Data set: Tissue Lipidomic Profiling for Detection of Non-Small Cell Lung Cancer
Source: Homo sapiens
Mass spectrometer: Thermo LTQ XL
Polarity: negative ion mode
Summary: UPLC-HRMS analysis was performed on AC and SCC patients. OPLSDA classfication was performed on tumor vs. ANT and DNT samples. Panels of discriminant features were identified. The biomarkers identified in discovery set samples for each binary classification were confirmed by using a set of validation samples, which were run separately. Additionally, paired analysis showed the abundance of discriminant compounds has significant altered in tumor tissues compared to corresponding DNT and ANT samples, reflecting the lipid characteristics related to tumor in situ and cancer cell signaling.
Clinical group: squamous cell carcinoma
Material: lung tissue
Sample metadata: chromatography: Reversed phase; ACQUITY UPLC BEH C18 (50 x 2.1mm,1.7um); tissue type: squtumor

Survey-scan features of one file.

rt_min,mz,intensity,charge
7.68,863.6005,1.3e5,-
7.68,1090.6459,1.0e5,1
7.68,816.5176,8.5e4,-
7.68,820.5510,7.5e4,-
7.68,145.8794,7.3e4,-
7.68,101.2851,6.9e4,-
7.68,163.0502,6.4e4,-
7.70,672.4981,1.9e5,1
7.70,891.5791,1.1e5,-
7.70,196.9835,1.1e5,-
7.70,624.5221,8.7e4,-
7.70,763.5992,5.9e4,-
7.70,194.0351,5.3e4,-
7.72,101.2867,8.7e4,-
7.72,179.0352,8.2e4,-
7.72,213.0411,6.6e4,-
7.72,101.3981,5.0e4,-
7.74,130.0497,8.8e4,-
7.74,862.5188,7.1e4,-
7.74,143.0701,5.9e4,-
7.76,185.0814,7.0e4,-
7.78,133.0129,4.6e5,-
7.78,184.0616,7.9e4,-
7.78,173.0347,6.5e4,-
7.78,260.9831,5.2e4,-
7.80,621.5216,3.9e5,1
7.80,271.2279,1.3e5,-
7.80,459.0601,1.3e5,-
7.80,187.1336,8.8e4,-
7.80,779.5035,8.0e4,-
7.82,822.5887,2.2e5,1
7.82,634.5230,1.7e5,1
7.82,702.5084,1.1e5,-
7.82,115.0023,1.1e5,-
7.82,532.9252,8.2e4,-
7.82,139.0136,5.3e4,-
7.84,112.9821,3.8e5,-
7.84,849.5506,3.2e5,-
7.84,194.6417,1.3e5,-
7.84,205.0348,8.3e4,-
